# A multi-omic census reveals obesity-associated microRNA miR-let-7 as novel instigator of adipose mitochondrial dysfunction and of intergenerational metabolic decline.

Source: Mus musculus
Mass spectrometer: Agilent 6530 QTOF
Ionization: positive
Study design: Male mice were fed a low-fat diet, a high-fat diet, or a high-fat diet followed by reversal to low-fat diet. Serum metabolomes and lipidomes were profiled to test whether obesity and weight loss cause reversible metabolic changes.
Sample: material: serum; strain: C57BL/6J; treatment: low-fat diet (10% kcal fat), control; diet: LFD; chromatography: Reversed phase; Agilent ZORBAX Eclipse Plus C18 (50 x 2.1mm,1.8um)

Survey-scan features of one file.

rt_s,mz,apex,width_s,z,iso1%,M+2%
52,531.014,2.0e3,2,-,-,-
53,174.939,3.4e3,2,-,-,-
53,234.896,1.9e3,3,-,-,-
53,142.948,1.8e3,1,-,-,-
53,546.830,3.9e3,2,-,-,-
53,412.854,2.7e3,1,-,-,-
53,344.866,2.7e3,1,-,-,-
53,538.802,2.3e3,1,-,-,-
53,292.860,7.4e2,2,-,-,-
54,342.869,3.5e3,1,-,-,-
54,402.825,3.5e3,1,-,-,-
54,400.829,3.2e3,1,-,-,-
54,274.883,3.1e3,2,-,-,-
54,148.936,2.3e3,2,-,-,-
54,468.815,2.1e3,2,-,-,-
54,528.770,2.1e3,1,-,-,-
54,276.880,2.1e3,2,-,-,-
54,596.759,1.6e3,1,-,-,-
54,526.771,1.6e3,2,-,-,-
54,200.041,1.4e3,3,-,-,-
54,654.715,1.3e3,1,-,-,-
54,588.726,1.3e3,1,-,-,-
54,150.932,1.1e3,1,-,-,-
54,392.797,2.9e3,3,-,-,-
54,334.838,2.7e3,2,-,-,-
54,138.907,2.6e3,13,-,-,-
54,266.849,2.4e3,1,-,-,-
54,332.839,2.4e3,2,-,-,-
54,518.741,1.8e3,2,-,-,-
54,390.802,1.7e3,3,-,-,-
54,452.752,1.4e3,2,-,-,-
54,210.891,1.2e3,2,-,-,-
54,516.746,1.2e3,2,-,-,-
54,268.847,1.1e3,2,-,-,-
54,578.699,1.1e3,2,-,-,-
54,340.788,8.9e2,2,-,-,-
54,526.686,7.0e2,2,-,-,-
54,650.644,6.8e2,2,-,-,-
54,152.069,2.5e3,2,-,-,-
54,324.809,1.9e3,2,-,-,-
54,460.781,1.5e3,3,-,-,-
54,450.756,1.5e3,3,-,-,-
54,440.726,1.3e3,2,-,-,-
54,566.671,1.3e3,2,-,-,-
54,442.724,1.2e3,2,-,-,-
54,634.655,1.1e3,2,-,-,-
54,279.130,1.1e3,2,-,-,-
54,694.613,9.6e2,1,-,-,-
54,280.833,9.4e2,2,-,-,-
54,702.644,9.0e2,2,-,-,-
54,506.710,8.7e2,1,-,-,-
55,382.768,1.9e3,2,-,-,-
55,384.765,1.2e3,3,-,-,-
55,282.830,7.0e2,2,-,-,-
55,189.160,3.4e3,2,-,-,-
55,348.080,2.7e3,2,-,-,-
55,232.898,2.0e3,2,-,-,-
55,207.013,1.5e3,3,-,-,-
55,112.896,1.4e3,12,-,-,-
55,114.893,8.9e2,4,-,-,-
56,113.022,4.0e3,2,-,-,-
56,134.018,1.1e3,1,-,-,-
56,213.077,8.4e2,2,-,-,-
56,225.036,4.1e3,2,-,-,-
56,271.042,1.3e3,2,-,-,-
56,98.920,2.5e3,12,-,-,-
56,140.904,2.0e3,12,-,-,-
56,265.112,1.6e3,5,-,-,-
56,330.757,1.2e3,3,-,-,-
56,364.917,9.4e2,3,-,-,-
56,185.963,8.2e2,3,-,-,-
56,306.961,8.0e2,3,-,-,-
57,148.004,4.0e3,4,-,-,-
57,169.986,3.9e3,9,-,-,-
57,221.027,3.6e3,2,-,-,-
57,170.088,3.3e3,2,-,-,-
57,263.010,3.2e3,3,-,-,-
57,254.825,3.0e3,9,-,-,-
57,496.839,2.5e3,8,-,-,-
57,314.781,2.2e3,9,-,-,-
57,430.697,2.0e3,9,-,-,-
57,432.695,1.8e3,3,-,-,-
57,88.076,1.6e3,2,-,-,-
57,488.658,1.4e3,5,-,-,-
57,200.861,1.4e3,8,-,-,-
57,60.082,1.4e3,2,-,-,-
57,548.608,1.3e3,4,-,-,-
57,212.840,1.3e3,3,-,-,-
57,506.625,1.3e3,7,-,-,-
57,84.045,1.3e3,1,-,-,-
57,448.667,1.2e3,4,-,-,-
57,510.816,1.2e3,7,-,-,-
57,446.671,1.1e3,8,-,-,-
57,178.060,1.0e3,2,-,-,-
57,408.008,1.0e3,3,-,-,-
57,846.590,9.9e2,3,-,-,-
57,492.651,9.1e2,2,-,-,-
57,504.629,9.0e2,8,-,-,-
57,860.572,8.8e2,3,-,-,-
57,610.758,8.5e2,3,-,-,-
57,287.904,8.0e2,2,-,-,-
57,612.759,7.8e2,7,-,-,-
57,550.805,7.6e2,3,-,-,-
57,566.581,7.2e2,5,-,-,-
57,780.451,7.0e2,4,-,-,-
57,376.927,3.8e3,7,-,-,-
57,494.843,3.8e3,9,-,-,-
57,221.186,3.4e3,2,-,-,-
57,127.039,2.8e3,2,-,-,-
57,214.058,2.0e3,2,-,-,-
57,374.737,1.8e3,8,-,-,-
57,101.072,1.3e3,1,-,-,-
57,164.029,1.3e3,3,-,-,-
57,214.837,1.2e3,9,-,-,-
57,272.795,1.2e3,7,-,-,-
57,370.743,1.2e3,4,-,-,-
57,312.784,1.0e3,10,-,-,-
57,434.695,1.0e3,3,-,-,-
57,844.600,8.9e2,2,-,-,-
57,902.547,8.2e2,2,-,-,-
57,788.633,7.6e2,3,-,-,-
57,185.959,7.5e2,2,-,-,-
57,782.449,7.1e2,4,-,-,-
57,245.075,3.7e3,4,-,-,-
57,320.131,3.4e3,2,-,-,-
57,177.134,2.7e3,2,-,-,-
57,372.740,2.4e3,10,-,-,-
57,85.029,2.4e3,2,-,-,-
57,258.819,2.1e3,9,-,-,-
57,159.074,1.7e3,2,-,-,-
57,97.029,1.4e3,3,-,-,-
57,186.071,1.4e3,4,-,-,-
57,490.653,1.3e3,4,-,-,-
57,370.740,1.3e3,8,-,-,-
57,670.716,1.1e3,4,-,-,-
57,69.035,1.0e3,4,-,-,-
57,388.715,8.9e2,3,-,-,-
57,325.115,7.1e2,1,-,-,-
58,378.925,3.9e3,8,-,-,-
58,292.199,2.6e3,5,-,-,-
58,126.023,1.9e3,2,-,-,-
58,163.061,1.5e3,3,-,-,-
58,388.710,1.2e3,9,-,-,-
58,552.804,9.8e2,3,-,-,-
58,137.070,1.6e3,2,-,-,-
58,102.091,1.1e3,3,-,-,-
58,564.585,1.0e3,4,-,-,-
58,157.048,8.0e2,2,-,-,-
58,392.903,7.6e2,8,-,-,-
58,668.714,7.3e2,2,-,-,-
58,508.821,7.0e2,4,-,-,-
58,279.192,4.2e3,3,-,-,-
58,152.028,1.9e3,3,-,-,-
58,103.040,1.8e3,4,-,-,-
59,141.072,3.1e3,4,-,-,-
59,122.065,3.0e3,2,-,-,-
59,76.077,1.3e3,2,-,-,-
59,376.732,9.8e2,6,-,-,-
59,158.042,9.2e2,6,-,-,-
59,194.155,6.8e2,3,-,-,-
59,200.069,2.9e3,3,-,-,-
59,157.095,1.7e3,3,-,-,-
59,263.080,1.6e3,4,-,-,-
59,320.231,1.5e3,3,-,-,-
59,316.110,1.4e3,2,-,-,-
59,572.982,1.0e3,3,-,-,-
59,429.086,1.0e3,4,-,-,-
59,449.077,3.6e3,4,1,26,21
59,471.059,2.5e3,3,1,26,-
59,493.040,2.0e3,4,-,-,-
59,298.100,1.4e3,4,-,-,-
59,125.022,1.4e3,4,-,-,-
59,165.096,1.2e3,8,-,-,-
59,301.172,1.1e3,2,-,-,-
59,191.151,1.0e3,3,-,-,-
59,273.135,9.2e2,2,-,-,-
59,133.174,8.6e2,2,-,-,-
59,242.105,8.5e2,3,-,-,-
59,334.938,8.2e2,2,-,-,-
59,630.939,7.2e2,2,-,-,-
60,83.022,3.9e3,5,-,-,-
60,276.119,2.3e3,2,-,-,-
60,181.018,2.3e3,3,-,-,-
60,515.020,1.6e3,3,-,-,-
60,176.044,1.6e3,3,-,-,-
60,295.160,9.4e2,2,-,-,-
60,334.121,8.2e2,2,-,-,-
60,285.128,2.2e3,2,-,-,-
60,365.103,1.3e3,5,-,-,-
60,58.066,1.2e3,3,-,-,-
60,186.076,9.2e2,2,-,-,-
60,160.033,7.5e2,2,-,-,-
60,138.053,3.6e3,3,-,-,-
60,104.070,3.1e3,4,-,-,-
60,90.056,2.7e3,4,-,-,-
60,220.030,1.2e3,7,-,-,-
60,282.838,8.9e2,4,-,-,-
60,157.053,8.7e2,2,-,-,-
61,115.038,2.7e3,4,-,-,-
61,206.044,1.1e3,4,-,-,-
